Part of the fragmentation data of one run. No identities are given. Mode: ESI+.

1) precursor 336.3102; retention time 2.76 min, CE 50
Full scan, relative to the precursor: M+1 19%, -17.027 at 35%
[103.2931, 999]
[102.4166, 977]
[132.3555, 898]
[77.5479, 832]

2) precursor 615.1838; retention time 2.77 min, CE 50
[615.1829, 999]
[497.1556, 760]
[556.1697, 668]
[496.1500, 496]
[557.1631, 162]
[482.1326, 152]
[498.1499, 151]
[495.1459, 94]
[481.1263, 61]
[555.1647, 59]
[483.1329, 56]
[467.1085, 47]
[480.1198, 41]
[469.1216, 26]
[67.0721, 26]
[264.9357, 24]
[77.9769, 23]

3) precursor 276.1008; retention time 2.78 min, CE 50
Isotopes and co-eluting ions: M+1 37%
[244.0757, 999]
[60.0808, 613]
[246.7087, 576]
[153.5229, 481]
[259.9792, 473]

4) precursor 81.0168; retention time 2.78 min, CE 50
[81.0168, 999]
[65.9937, 236]
[63.0064, 134]
[40.0182, 99]

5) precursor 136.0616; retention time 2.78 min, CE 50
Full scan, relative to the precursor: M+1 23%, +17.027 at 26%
[136.0620, 999]
[119.0355, 232]
[110.0349, 197]
[94.0403, 136]
[51.9834, 97]

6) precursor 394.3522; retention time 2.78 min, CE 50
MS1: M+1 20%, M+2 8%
[394.3463, 999]
[167.3078, 507]
[81.8449, 495]
[82.8912, 457]
[141.2388, 444]
[102.1308, 429]

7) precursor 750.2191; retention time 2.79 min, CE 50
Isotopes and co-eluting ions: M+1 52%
[614.1813, 999]
[555.1715, 873]
[495.1461, 590]
[496.1545, 560]

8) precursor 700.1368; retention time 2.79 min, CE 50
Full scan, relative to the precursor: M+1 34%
[312.1388, 999]
[94.3451, 965]
[421.9196, 938]

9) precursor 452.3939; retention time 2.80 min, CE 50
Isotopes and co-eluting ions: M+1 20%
[78.4160, 999]
[94.6849, 916]
[104.4352, 903]
[89.0596, 901]
[120.5148, 874]
[158.7948, 846]
[402.4495, 790]

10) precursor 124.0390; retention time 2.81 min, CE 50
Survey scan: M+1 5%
[124.0392, 999]
[80.0495, 80]

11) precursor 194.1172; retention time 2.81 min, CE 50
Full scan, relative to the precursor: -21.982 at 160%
[135.0441, 999]
[194.1183, 639]
[172.9982, 360]
[52.6965, 317]
[54.3315, 312]
[50.7247, 307]
[102.8268, 289]

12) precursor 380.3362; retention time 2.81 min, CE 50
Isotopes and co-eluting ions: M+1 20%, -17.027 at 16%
[185.2123, 999]
[337.1194, 999]
[90.3743, 979]
[69.8490, 873]
[51.2829, 735]

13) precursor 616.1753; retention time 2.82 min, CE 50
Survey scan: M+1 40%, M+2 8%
[616.1754, 999]
[557.1623, 679]
[498.1493, 601]
[497.1414, 377]
[483.1259, 121]
[482.1184, 63]
[468.1013, 44]
[496.1327, 31]
[481.1118, 20]
[467.0962, 18]
[469.1111, 15]

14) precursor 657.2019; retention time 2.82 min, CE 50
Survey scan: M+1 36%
[318.7595, 999]
[199.2677, 879]
[234.3629, 874]
[524.5476, 788]
[83.8145, 783]
[211.2708, 767]
[351.4525, 714]

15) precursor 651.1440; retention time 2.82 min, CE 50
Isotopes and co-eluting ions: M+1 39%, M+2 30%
[615.1675, 999]
[483.1262, 488]
[497.1417, 474]
[557.1613, 446]
[498.1514, 444]
[542.1403, 322]
[482.1212, 307]
[651.1445, 304]
[541.1335, 199]
[481.1097, 165]
[592.1329, 148]
[616.1746, 96]
[496.1349, 91]
[555.1543, 91]
[556.1590, 88]
[468.1011, 83]
[615.2930, 71]
[600.1494, 70]
[467.0969, 52]
[495.1289, 46]
[108.8646, 44]

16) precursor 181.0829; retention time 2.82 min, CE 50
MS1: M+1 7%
[45.0448, 999]
[48.8081, 858]
[150.9392, 793]
[74.5516, 734]

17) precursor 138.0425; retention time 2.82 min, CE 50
[120.0394, 999]
[55.9344, 955]
[111.0389, 688]
[82.9418, 400]

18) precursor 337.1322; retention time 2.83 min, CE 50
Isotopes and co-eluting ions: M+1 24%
[137.0173, 999]
[168.0595, 803]
[322.1106, 656]
[337.1349, 615]
[245.0065, 390]
[262.2929, 383]
[120.9113, 359]
[110.8494, 358]

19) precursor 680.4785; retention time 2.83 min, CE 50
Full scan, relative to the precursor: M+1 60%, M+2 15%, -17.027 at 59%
[181.4656, 999]
[145.3424, 937]
[160.8880, 930]
[113.8260, 872]

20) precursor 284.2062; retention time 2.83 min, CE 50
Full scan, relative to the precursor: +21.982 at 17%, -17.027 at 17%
[146.0306, 999]
[112.8669, 972]
[163.9947, 898]
[64.9848, 853]

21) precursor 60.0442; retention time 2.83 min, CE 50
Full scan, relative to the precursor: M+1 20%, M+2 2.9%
[60.0443, 999]
[43.0178, 323]
[42.0337, 13]

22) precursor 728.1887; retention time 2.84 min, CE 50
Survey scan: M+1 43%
[521.1388, 999]
[594.1715, 530]
[498.1495, 267]
[612.1788, 259]
[656.1716, 211]
[638.1633, 146]
[497.1396, 111]
[579.1508, 108]
[179.8120, 87]
[154.1720, 86]
[254.8395, 75]

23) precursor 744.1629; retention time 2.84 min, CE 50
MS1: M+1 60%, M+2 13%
[102.8496, 999]
[129.0382, 906]
[87.0713, 888]
[658.8344, 860]
[269.3010, 840]
[615.1483, 839]
[407.9317, 782]

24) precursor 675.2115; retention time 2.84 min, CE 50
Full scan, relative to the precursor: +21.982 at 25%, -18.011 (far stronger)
[557.1623, 999]
[616.1772, 929]
[498.1457, 831]
[174.0298, 359]
[101.0467, 340]

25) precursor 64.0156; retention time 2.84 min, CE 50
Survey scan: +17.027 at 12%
[47.7357, 999]
[48.7216, 990]
[46.1659, 968]
[53.1557, 967]
[50.4458, 927]
[60.2972, 919]
[44.6732, 914]
[62.4126, 914]
[40.7873, 886]
[43.3426, 880]
[40.3612, 879]
[62.3002, 870]
[41.4849, 858]
[61.1515, 853]
[59.6401, 844]
[46.2317, 839]
[40.9831, 789]
[57.9302, 759]
[45.0659, 696]

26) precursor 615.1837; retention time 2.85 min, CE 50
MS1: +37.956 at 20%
[615.1830, 999]
[497.1565, 839]
[556.1708, 813]
[496.1503, 565]
[498.1505, 219]
[557.1601, 197]
[482.1298, 135]
[481.1291, 114]
[495.1453, 97]
[497.2498, 54]
[483.1278, 48]
[555.1630, 45]
[556.2803, 43]
[467.1102, 32]
[468.1066, 29]
[102.0462, 26]
[362.9577, 23]

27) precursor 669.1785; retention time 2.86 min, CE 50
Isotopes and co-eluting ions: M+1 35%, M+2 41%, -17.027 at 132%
[616.1780, 999]
[498.1500, 755]
[557.1589, 725]
[497.1518, 383]
[73.9701, 317]
[274.8079, 315]

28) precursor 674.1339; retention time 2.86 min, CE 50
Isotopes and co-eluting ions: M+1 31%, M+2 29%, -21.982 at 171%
[498.1526, 999]
[616.1763, 841]
[557.1631, 805]
[521.1387, 489]
[497.1425, 315]
[594.1690, 299]
[88.9498, 248]
[175.1736, 242]

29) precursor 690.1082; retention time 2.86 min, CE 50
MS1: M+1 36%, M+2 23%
[557.1642, 999]
[616.1807, 762]
[498.1527, 696]
[497.1447, 402]
[578.5161, 374]
[483.1326, 320]
[460.3372, 320]
[132.0255, 313]
[197.1821, 286]
[167.9978, 283]
[113.0672, 269]
[81.9685, 264]

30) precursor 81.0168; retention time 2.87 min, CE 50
[81.0169, 999]
[65.9936, 163]
[63.0065, 152]
[54.0337, 136]

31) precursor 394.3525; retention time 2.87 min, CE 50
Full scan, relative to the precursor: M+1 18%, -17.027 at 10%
[394.3496, 999]
[134.0962, 581]
[89.0601, 502]
[107.0073, 443]
[88.9307, 419]

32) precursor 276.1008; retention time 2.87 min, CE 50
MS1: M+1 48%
[85.0282, 999]
[234.1849, 774]
[98.0984, 604]
[244.0751, 589]
[120.9193, 585]
[64.0216, 580]

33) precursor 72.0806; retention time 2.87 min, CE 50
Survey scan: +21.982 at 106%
[72.0808, 999]
[55.0541, 276]

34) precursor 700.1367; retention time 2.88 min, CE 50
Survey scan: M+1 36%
[519.0493, 999]
[127.0552, 898]
[455.7052, 752]
[96.9748, 728]

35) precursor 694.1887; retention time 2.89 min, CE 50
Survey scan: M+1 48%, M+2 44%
[616.1761, 999]
[498.1499, 808]
[557.1661, 695]
[497.1508, 509]
[95.1100, 484]
[599.2094, 431]
[330.7543, 429]
[102.9095, 391]

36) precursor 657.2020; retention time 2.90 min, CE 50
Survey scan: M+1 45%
[282.9016, 999]
[310.6115, 959]
[110.6832, 947]
[150.4203, 910]
[76.8913, 910]
[111.6679, 850]

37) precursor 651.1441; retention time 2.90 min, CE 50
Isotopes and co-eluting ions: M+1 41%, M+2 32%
[615.1670, 999]
[497.1414, 608]
[498.1491, 560]
[557.1635, 554]
[483.1252, 522]
[482.1207, 369]
[542.1392, 309]
[651.1464, 279]
[541.1286, 265]
[592.1291, 201]
[481.1149, 179]
[556.1601, 138]
[616.1793, 133]
[496.1356, 130]
[555.1475, 102]
[468.1044, 102]
[467.0934, 90]
[600.1475, 86]
[370.7607, 43]
[208.9943, 41]

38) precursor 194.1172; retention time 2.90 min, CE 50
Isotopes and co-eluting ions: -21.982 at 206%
[135.0440, 999]
[194.1182, 910]
[117.0687, 363]
[87.9386, 316]
[45.9704, 285]

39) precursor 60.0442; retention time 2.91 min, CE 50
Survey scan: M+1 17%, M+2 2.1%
[60.0443, 999]
[43.0178, 364]
[42.0337, 10]

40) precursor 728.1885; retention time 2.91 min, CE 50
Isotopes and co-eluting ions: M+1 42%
[521.1396, 999]
[594.1689, 716]
[498.1480, 297]
[656.1693, 255]
[612.1817, 213]
[638.1594, 213]
[562.1656, 132]
[579.1482, 128]
[616.1803, 119]
[550.1862, 100]
[112.1046, 85]
[97.9645, 82]
[295.6954, 79]

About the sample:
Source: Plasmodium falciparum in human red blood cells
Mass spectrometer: Thermo Orbitrap Exploris 240
Sample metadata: material: red blood cells; time: 12 h; treatment: vehicle (DMSO); strain: PfD7-GFP; health: infected; chromatography: HILIC; Atlantis Premier BEH Z-HILIC (100 x 2.1mm, 1.7um)
Project: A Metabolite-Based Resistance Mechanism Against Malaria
